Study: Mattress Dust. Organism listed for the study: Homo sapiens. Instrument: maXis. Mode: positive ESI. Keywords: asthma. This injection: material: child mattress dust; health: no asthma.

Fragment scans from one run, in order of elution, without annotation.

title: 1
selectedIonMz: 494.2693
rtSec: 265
mz: [133.0854, 144.0772, 491.2626, 491.7673, 494.2701]
intensity: [72, 105, 64, 59, 999]

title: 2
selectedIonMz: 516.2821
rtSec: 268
mz: [133.0885, 144.0764, 271.0614, 513.2672, 516.2834]
intensity: [61, 49, 73, 55, 999]

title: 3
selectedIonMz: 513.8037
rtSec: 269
mz: [133.0896, 144.0752, 166.0881, 177.1133, 277.0861]
intensity: [317, 287, 662, 999, 345]

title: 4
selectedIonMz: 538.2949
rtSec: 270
mz: [133.0850, 144.0768, 166.0887, 177.1107, 535.2830, 535.7878, 538.2938]
intensity: [58, 80, 43, 45, 79, 71, 999]

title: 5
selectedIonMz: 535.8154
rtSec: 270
mz: [133.0858, 144.0753, 166.0877, 177.1125, 188.1015, 221.1413]
intensity: [999, 653, 736, 708, 429, 299]

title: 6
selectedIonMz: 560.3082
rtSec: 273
mz: [133.0871, 144.0763, 166.0869, 177.1138, 557.2967, 557.7937, 560.3070]
intensity: [45, 95, 31, 37, 47, 40, 999]

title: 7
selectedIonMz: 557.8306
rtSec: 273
mz: [133.0867, 144.0761, 166.0918, 177.1122]
intensity: [965, 539, 999, 872]

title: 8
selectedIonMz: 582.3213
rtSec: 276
mz: [133.0838, 144.0784, 166.0896, 579.3114, 582.3207]
intensity: [93, 72, 124, 53, 999]

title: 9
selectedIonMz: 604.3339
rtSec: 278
mz: [133.0862, 144.0762, 166.0900, 177.1137, 188.1005, 210.1161, 601.3312, 601.8263, 602.3241, 604.3329]
intensity: [92, 67, 52, 76, 42, 53, 51, 48, 47, 999]

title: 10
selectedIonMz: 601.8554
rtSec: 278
mz: [133.0855, 144.0781, 177.1104, 188.1024, 210.1118]
intensity: [395, 999, 892, 483, 428]

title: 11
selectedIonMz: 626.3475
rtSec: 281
mz: [133.0888, 144.0759, 166.0882, 177.1129, 221.1338, 623.8524, 626.3469]
intensity: [34, 83, 68, 49, 37, 46, 999]

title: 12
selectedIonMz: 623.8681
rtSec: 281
mz: [133.0859, 144.0770, 166.0898, 177.1133, 210.1162]
intensity: [793, 999, 658, 995, 507]

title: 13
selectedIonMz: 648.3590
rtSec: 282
mz: [133.0870, 144.0766, 177.1111, 188.1034, 221.1387, 645.3474, 645.8470, 648.3576]
intensity: [97, 70, 101, 47, 72, 77, 55, 999]

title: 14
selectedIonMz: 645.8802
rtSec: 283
mz: [133.0866, 144.0778, 166.0888, 177.1108, 178.1134, 188.1042]
intensity: [373, 498, 626, 999, 299, 286]

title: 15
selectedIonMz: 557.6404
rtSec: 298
mz: [133.0862, 144.0751, 148.0365, 161.0458, 166.0891, 177.1123, 188.1019, 189.0431, 555.3039, 555.6306, 555.9637, 557.6404]
intensity: [213, 399, 101, 101, 284, 246, 179, 84, 337, 333, 188, 999]

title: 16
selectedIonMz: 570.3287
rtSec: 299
mz: [133.0858, 144.0772, 166.0902, 175.0940, 177.1138, 221.1381, 233.0719, 240.1099, 254.1419, 287.1467, 427.2238, 460.2467, 479.2429, 555.6386]
intensity: [999, 921, 978, 274, 890, 346, 439, 386, 312, 306, 266, 276, 261, 352]

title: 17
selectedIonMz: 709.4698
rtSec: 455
mz: [709.4698]
intensity: [999]

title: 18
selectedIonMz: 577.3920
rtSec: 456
mz: [577.3917]
intensity: [999]

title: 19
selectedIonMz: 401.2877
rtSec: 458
mz: [239.2366, 240.2416, 281.2437, 282.2511, 296.2950, 297.2975, 298.3011, 401.2872]
intensity: [10, 12, 30, 11, 999, 259, 42, 510]

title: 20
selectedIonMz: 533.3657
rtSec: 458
mz: [533.3646]
intensity: [999]

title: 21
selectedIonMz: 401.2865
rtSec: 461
mz: [142.9358, 281.2452, 296.2950, 297.2973, 298.3036, 399.1773, 401.2865]
intensity: [23, 29, 999, 241, 31, 65, 647]

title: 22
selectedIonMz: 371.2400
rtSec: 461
mz: [281.2458, 282.2474, 282.2767, 313.2384, 371.2391]
intensity: [475, 123, 150, 89, 999]

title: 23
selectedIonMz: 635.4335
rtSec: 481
mz: [133.0859, 635.4319]
intensity: [49, 999]

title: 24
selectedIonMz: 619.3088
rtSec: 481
mz: [499.3579, 617.3621, 619.3082]
intensity: [154, 55, 999]

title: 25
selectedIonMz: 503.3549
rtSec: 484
mz: [297.0066, 381.1182, 401.1263, 417.1387, 437.1503, 503.3559]
intensity: [17, 18, 19, 24, 18, 999]

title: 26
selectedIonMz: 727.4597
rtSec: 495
mz: [641.3457, 727.4622]
intensity: [53, 999]

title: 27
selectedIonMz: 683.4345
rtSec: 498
mz: [683.4323]
intensity: [999]

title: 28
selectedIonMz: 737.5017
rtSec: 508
mz: [737.5013]
intensity: [999]

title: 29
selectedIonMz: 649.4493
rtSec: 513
mz: [649.4496]
intensity: [999]

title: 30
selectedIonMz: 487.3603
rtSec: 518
mz: [417.2095, 429.3229, 485.3537, 487.3584]
intensity: [30, 104, 29, 999]

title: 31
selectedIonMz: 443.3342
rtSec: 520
mz: [309.2791, 310.2780, 323.2941, 385.2854, 443.3327]
intensity: [112, 42, 25, 39, 999]

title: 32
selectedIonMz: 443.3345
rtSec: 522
mz: [174.0919, 309.2778, 310.2818, 323.2909, 443.3339]
intensity: [27, 453, 113, 29, 999]

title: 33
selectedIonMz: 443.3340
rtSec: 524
mz: [309.2766, 310.2809, 443.3340]
intensity: [172, 74, 999]

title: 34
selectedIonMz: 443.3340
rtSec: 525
mz: [309.2769, 310.2794, 443.3334]
intensity: [170, 40, 999]

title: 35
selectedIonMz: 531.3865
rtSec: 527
mz: [497.3060, 531.3849]
intensity: [16, 999]

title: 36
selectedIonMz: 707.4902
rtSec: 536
mz: [707.4900]
intensity: [999]

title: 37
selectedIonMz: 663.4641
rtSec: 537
mz: [663.4643]
intensity: [999]

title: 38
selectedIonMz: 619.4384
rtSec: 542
mz: [619.2853, 619.4380]
intensity: [11, 999]

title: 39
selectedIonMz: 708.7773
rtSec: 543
mz: [133.0871, 144.0772, 166.0895, 177.1132, 188.1027, 210.1149, 221.1370, 222.1355, 254.1418, 283.2632, 284.2642, 285.2708, 377.2157, 421.2357]
intensity: [142, 160, 170, 158, 140, 48, 52, 46, 68, 999, 252, 53, 74, 51]

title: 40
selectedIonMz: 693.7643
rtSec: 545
mz: [102.0691, 133.0864, 144.0764, 166.0885, 177.1113, 188.1034, 210.1124, 221.1359, 283.2633, 284.2649, 285.2694, 375.2059, 377.2152, 691.3657]
intensity: [52, 94, 167, 63, 111, 103, 52, 49, 999, 314, 44, 55, 85, 221]

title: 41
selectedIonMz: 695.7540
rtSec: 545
mz: [133.0849, 144.0792, 166.0895, 177.1120, 188.1018, 221.1416, 254.1424, 283.2636, 284.2683, 333.1880, 377.2104, 692.3730, 693.3716, 695.7543]
intensity: [92, 168, 88, 76, 71, 65, 71, 999, 219, 58, 105, 103, 101, 640]

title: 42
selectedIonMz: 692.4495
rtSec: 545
mz: [133.0846, 144.0737, 166.0890, 168.1092, 177.1108, 188.1012, 221.1340, 232.1284, 281.2442, 283.2632, 284.2685, 377.2223, 421.2349]
intensity: [171, 93, 115, 56, 141, 145, 78, 58, 56, 999, 145, 77, 125]

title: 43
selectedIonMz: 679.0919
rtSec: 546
mz: [133.0857, 144.0756, 166.0915, 177.1118, 188.1014, 239.2376, 283.2631, 284.2662, 329.7331, 333.1897, 377.2166, 421.2345, 499.3235, 677.4702]
intensity: [67, 113, 70, 107, 66, 40, 999, 215, 36, 42, 118, 50, 65, 45]

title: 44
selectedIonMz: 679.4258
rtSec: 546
mz: [133.0869, 134.0895, 144.0765, 166.0880, 177.1130, 188.1026, 239.2384, 283.2631, 284.2666, 285.2641, 333.1865, 377.2129, 421.2408, 463.2495]
intensity: [153, 58, 156, 114, 184, 157, 71, 999, 203, 65, 70, 73, 85, 53]

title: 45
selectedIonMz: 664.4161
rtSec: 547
mz: [102.0709, 117.0937, 133.0882, 144.0766, 166.0908, 177.1132, 188.1068, 199.0900, 210.1160, 232.1288, 283.2635, 284.2661, 333.1891, 377.2145]
intensity: [46, 45, 100, 114, 83, 186, 45, 43, 48, 55, 999, 208, 42, 62]

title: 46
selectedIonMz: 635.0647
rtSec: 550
mz: [133.0856, 144.0779, 166.0898, 177.1117, 210.1135, 232.1329, 283.2625, 284.2667, 327.2776, 333.1904, 377.2171, 421.2488, 499.3220, 633.4436]
intensity: [85, 96, 55, 122, 66, 79, 999, 152, 43, 73, 55, 62, 40, 87]

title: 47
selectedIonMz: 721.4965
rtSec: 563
mz: [133.0868, 166.0895, 283.2629, 284.2650]
intensity: [166, 158, 999, 238]

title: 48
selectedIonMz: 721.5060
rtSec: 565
mz: [283.2654, 721.5068]
intensity: [85, 999]

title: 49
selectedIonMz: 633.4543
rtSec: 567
mz: [283.2602, 633.4547]
intensity: [43, 999]

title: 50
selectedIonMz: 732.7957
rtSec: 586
mz: [133.0870, 144.0762, 166.0937, 177.1136, 188.1049, 221.1351, 232.1353, 287.1410, 311.2940, 312.2971, 313.2994, 333.1860, 377.2116]
intensity: [128, 78, 53, 165, 97, 51, 60, 58, 999, 170, 50, 55, 108]

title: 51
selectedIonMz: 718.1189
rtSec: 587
mz: [133.0873, 144.0772, 166.0896, 177.1141, 188.1034, 232.1254, 267.2718, 311.2942, 312.2963, 333.1896, 377.2151, 421.2351, 701.3837, 716.4620]
intensity: [109, 140, 166, 75, 61, 45, 54, 999, 348, 43, 52, 59, 43, 404]

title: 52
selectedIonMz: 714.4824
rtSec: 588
mz: [124.0804, 133.0871, 134.0872, 144.0752, 166.0919, 177.1123, 188.1028, 311.2948, 312.2996, 377.2175, 527.3564]
intensity: [85, 275, 59, 113, 184, 260, 107, 999, 190, 116, 71]

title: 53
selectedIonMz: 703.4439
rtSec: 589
mz: [102.0659, 133.0867, 144.0780, 166.0898, 177.1151, 210.1170, 221.1364, 265.1687, 276.1504, 311.2938, 312.2982, 377.2097, 557.3824, 596.3207]
intensity: [58, 116, 65, 70, 77, 66, 81, 38, 55, 999, 213, 79, 37, 37]

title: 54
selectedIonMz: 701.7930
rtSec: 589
mz: [102.0701, 133.0881, 144.0783, 166.0911, 177.1118, 188.1049, 210.1148, 221.1380, 311.2950, 312.2974, 313.2985, 321.2311, 377.2175, 657.3696]
intensity: [51, 159, 82, 79, 121, 69, 53, 55, 999, 276, 43, 61, 100, 70]

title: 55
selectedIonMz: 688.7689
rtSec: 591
mz: [102.0669, 133.0868, 144.0778, 166.0913, 177.1121, 188.1044, 210.1146, 221.1375, 232.1297, 311.2936, 312.2981, 377.2080, 419.2282, 421.2411]
intensity: [49, 131, 57, 114, 92, 37, 32, 66, 81, 999, 182, 78, 46, 51]

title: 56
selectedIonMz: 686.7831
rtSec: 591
mz: [124.0781, 133.0854, 144.0759, 166.0882, 177.1131, 178.1169, 188.1016, 199.0892, 232.1283, 311.2940, 312.2979, 333.1828, 377.2158, 421.2379]
intensity: [52, 115, 92, 127, 134, 54, 80, 63, 76, 999, 160, 73, 54, 58]

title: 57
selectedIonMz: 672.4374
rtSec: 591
mz: [133.0869, 144.0767, 166.0883, 175.0965, 177.1118, 178.1167, 188.1052, 221.1358, 232.1251, 311.2945, 312.2982, 377.2155, 421.2408, 672.4342]
intensity: [116, 114, 106, 49, 110, 71, 114, 72, 58, 999, 244, 109, 111, 480]

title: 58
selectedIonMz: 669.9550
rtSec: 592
mz: [133.0857, 144.0757, 166.0909, 177.1129, 188.1007, 210.1170, 221.1369, 311.2940, 312.2977, 333.1863, 377.2145, 393.2082, 421.2374, 569.3112]
intensity: [131, 208, 106, 154, 104, 54, 135, 999, 276, 76, 139, 54, 66, 68]

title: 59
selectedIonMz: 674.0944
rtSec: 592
mz: [133.0870, 144.0771, 166.0894, 177.1122, 188.1011, 221.1372, 311.2937, 312.2973, 333.1842, 377.2134, 378.2171, 421.2360, 672.4330, 674.0891]
intensity: [195, 189, 78, 163, 80, 63, 999, 448, 90, 70, 56, 64, 560, 63]

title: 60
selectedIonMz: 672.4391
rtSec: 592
mz: [133.0843, 144.0764, 166.0907, 177.1137, 188.1033, 221.1405, 311.2931, 312.2993, 313.3047, 334.1827, 377.2122, 421.2424, 527.3525, 672.4341]
intensity: [73, 73, 117, 90, 110, 55, 999, 203, 41, 45, 91, 56, 43, 367]
